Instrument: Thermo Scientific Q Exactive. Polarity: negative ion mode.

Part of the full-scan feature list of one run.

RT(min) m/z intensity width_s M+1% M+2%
11.34 141.069 1.5e5 5 - -
11.37 525.158 1.1e5 25 - -
11.37 236.992 9.4e4 50 - -
11.38 140.963 1.7e5 6 - -
11.38 127.001 1.2e5 63 - -
11.38 116.031 5.1e5 8 - -
11.38 123.962 1.1e5 6 - -
11.39 142.020 5.5e5 70 - -
11.39 327.063 1.2e5 42 - -
11.41 116.030 1.8e5 2 - -
11.42 116.110 2.8e5 4 - -
11.43 143.021 1.1e5 63 - -
11.44 141.071 1.4e5 4 - -
11.44 124.052 1.3e5 5 - -
11.46 116.112 5.5e5 5 - -
11.46 283.028 1.6e5 35 - -
11.46 501.664 1.5e5 41 - -
11.47 202.026 5.4e5 38 - -
11.47 141.070 1.6e5 6 - -
11.47 124.051 1.6e5 2 - -
11.49 223.020 1.5e5 47 - -
11.49 130.040 8.6e4 6 - -
11.50 79.957 3.3e5 14 - -
11.54 255.132 8.7e4 10 - -
11.54 263.067 7.9e4 7 - -
11.54 356.171 1.3e5 15 27 -
11.55 258.083 3.3e5 16 - -
11.55 130.135 8.3e4 9 - -
11.56 203.029 9.5e4 26 - -
11.56 148.040 8.3e4 34 - -
11.57 322.069 1.3e5 3 - -
11.57 485.633 1.1e5 13 48 -
11.57 290.102 8.2e4 3 - -
11.58 88.004 9.3e4 10 - -
11.58 83.025 5.7e5 22 - -
11.58 145.025 1.1e5 6 - -
11.58 352.121 1.1e5 6 - -
11.59 116.035 2.4e5 2 - -
11.59 384.087 1.2e5 3 - -
11.59 298.160 1.1e5 6 - -
11.59 146.045 4.6e5 5 - -
11.59 360.071 4.2e5 6 13 -
11.59 111.020 2.3e5 46 - -
11.59 259.057 1.7e5 7 - -
11.59 148.007 1.4e5 5 - -
11.59 185.022 1.1e5 5 - -
11.60 222.134 6.1e5 20 9 -
11.60 115.040 4.2e5 104 - -
11.60 231.098 4.1e5 6 12 -
11.60 362.106 2.8e5 6 13 9
11.60 196.072 1.6e5 5 - -
11.60 350.109 1.0e5 6 - -
11.60 287.034 9.5e4 6 - -
11.60 99.008 9.1e4 29 - -
11.60 144.030 2.7e5 9 - -
11.60 266.019 1.6e5 10 - -
11.60 106.981 1.5e5 2 - -
11.60 201.113 8.3e4 6 - -
11.61 187.072 5.8e5 5 - -
11.61 126.019 1.2e5 9 - -
11.61 221.066 8.7e4 6 - -
11.62 119.034 2.0e5 18 - -
11.62 321.076 9.2e4 5 - -
11.63 108.029 1.6e5 7 - -
11.63 143.071 1.2e5 427 - -
11.63 261.028 8.2e4 5 - -
11.63 201.965 8.0e4 4 - -
11.63 199.969 6.9e5 7 - -
11.63 216.098 5.4e5 6 - -
11.63 499.050 3.8e5 5 12 18
11.63 357.109 3.7e5 11 - -
11.63 125.004 3.2e5 7 - -
11.63 106.981 2.0e5 4 - -
11.63 521.032 1.7e5 7 - -
11.63 81.953 1.5e5 6 - -
11.63 749.080 1.2e5 5 - -
11.63 173.093 1.1e5 6 - -
11.63 105.019 1.1e5 8 - -
11.63 482.123 1.0e5 8 - -
11.63 502.166 8.2e4 2 - -
11.64 125.006 6.7e5 6 - -
11.64 624.065 1.7e5 5 21 32
11.64 263.068 1.0e5 5 - -
11.64 462.058 1.0e5 4 - -
11.64 341.113 9.2e4 5 - -
11.64 163.999 1.0e5 9 - -
11.65 514.672 1.2e5 65 - -
11.65 206.010 3.6e5 18 - -
11.65 146.017 2.5e5 10 - -
11.65 135.045 2.3e5 67 - -
11.65 117.115 9.9e4 5 - -
11.65 114.056 9.2e4 10 - -
11.65 130.134 8.5e4 8 - -
11.66 646.048 1.1e5 6 - -
11.66 150.023 9.5e4 5 - -
11.66 131.035 1.8e5 30 - -
11.66 279.094 1.1e5 6 - -
11.67 358.112 9.9e4 6 - -
11.67 286.977 9.5e4 13 - -
11.67 117.068 4.2e5 13 7 -
